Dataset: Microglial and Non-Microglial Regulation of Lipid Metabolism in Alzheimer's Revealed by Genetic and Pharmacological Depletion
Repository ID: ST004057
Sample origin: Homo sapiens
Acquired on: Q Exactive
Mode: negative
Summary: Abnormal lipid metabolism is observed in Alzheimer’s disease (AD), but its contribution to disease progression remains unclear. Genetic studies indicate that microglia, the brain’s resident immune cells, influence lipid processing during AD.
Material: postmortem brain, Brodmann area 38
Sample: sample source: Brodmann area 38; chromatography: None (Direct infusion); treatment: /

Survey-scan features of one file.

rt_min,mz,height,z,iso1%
0.03,770.421,2.1e5,1,41
0.07,724.981,4.9e5,-,-
0.07,559.948,2.2e5,-,-
0.07,798.531,1.9e5,-,-
0.07,762.500,1.5e5,-,-
0.08,893.530,1.6e5,-,-
0.11,792.548,1.7e5,-,-
0.12,600.507,1.6e6,-,-
0.12,794.540,9.1e5,1,41
0.12,709.434,7.4e5,-,-
0.12,773.527,7.0e5,1,75
0.12,750.537,5.2e5,-,-
0.12,850.547,3.7e5,1,47
0.12,859.521,3.4e5,-,-
0.12,682.584,3.4e5,-,-
0.12,740.004,3.0e5,-,-
0.12,576.442,3.0e5,2,42
0.12,904.646,2.6e5,-,-
0.12,728.005,2.6e5,-,-
0.12,846.520,2.5e5,-,-
0.12,587.496,2.3e5,-,-
0.12,606.374,2.2e5,-,-
0.12,713.989,2.1e5,-,-
0.12,941.796,1.8e5,1,67
0.12,734.966,1.7e5,-,-
0.12,749.525,1.7e5,-,-
0.12,764.517,1.7e5,-,-
0.12,776.552,1.6e5,-,-
0.12,860.631,1.6e5,-,-
0.12,822.573,1.6e5,-,-
0.12,918.655,1.5e5,-,-
0.13,973.775,3.0e5,1,94
0.13,720.512,2.2e5,-,-
0.14,786.559,2.0e5,-,-
0.15,790.530,2.9e5,-,-
0.17,901.536,1.7e5,-,-
0.19,859.523,3.1e5,-,-
0.20,572.303,2.1e5,1,32
0.21,747.472,3.7e5,-,-
0.21,760.481,3.0e5,2,83
0.21,786.845,1.9e5,-,-
0.21,770.525,1.9e5,-,-
0.21,593.867,1.8e5,-,-
0.21,722.966,1.6e5,-,-
0.21,617.365,1.6e5,-,-
0.23,605.366,2.6e5,-,-
0.26,841.568,2.1e5,-,-
0.30,617.365,1.6e5,-,-
0.34,790.529,2.8e5,-,-
0.37,885.586,1.5e5,-,-
0.38,723.472,5.3e5,-,-
0.38,841.569,2.2e5,-,-
0.38,740.506,1.9e5,2,57
0.38,776.552,1.6e5,1,61
0.42,726.537,2.7e5,-,-
0.42,900.615,1.9e5,-,-
0.42,678.398,1.7e5,-,-
0.42,844.635,1.6e5,-,-
0.44,734.464,1.8e5,-,-
0.46,735.472,4.6e5,-,-
0.46,620.915,2.2e5,-,-
0.47,808.542,1.3e6,-,-
0.47,736.479,1.2e6,-,-
0.47,725.989,8.0e5,1,75
0.47,738.997,8.0e5,-,-
0.47,825.541,7.1e5,1,29
0.47,748.981,6.8e5,-,-
0.47,712.479,4.7e5,-,-
0.47,865.494,4.5e5,-,-
0.47,747.973,3.9e5,-,-
0.47,751.500,3.7e5,-,-
0.47,711.472,3.1e5,-,-
0.47,778.568,2.9e5,-,-
0.47,904.645,2.9e5,1,51
0.47,722.446,2.8e5,-,-
0.47,594.374,2.8e5,2,68
0.47,819.530,2.4e5,-,-
0.47,798.530,2.3e5,-,-
0.47,780.523,2.3e5,1,62
0.47,786.559,2.2e5,-,-
0.47,793.495,2.1e5,-,-
0.47,843.587,1.8e5,-,-
0.47,722.464,1.8e5,2,109
0.47,759.471,1.5e5,-,-
0.47,820.846,1.5e5,-,-
0.47,915.580,1.5e5,-,-
0.48,833.546,6.6e5,1,81
0.48,592.401,5.1e5,-,-
0.48,859.523,3.7e5,-,-
0.48,760.981,2.3e5,2,122
0.48,851.556,2.0e5,-,-
0.48,745.495,1.9e5,1,60
0.48,650.397,1.8e5,-,-
0.48,901.536,1.7e5,-,-
0.49,810.558,1.7e5,1,65
0.52,593.366,2.5e5,-,-
0.52,762.498,2.0e5,-,-
0.52,775.525,1.7e5,-,-
0.54,792.548,2.0e5,-,-
0.58,841.570,3.1e5,-,-
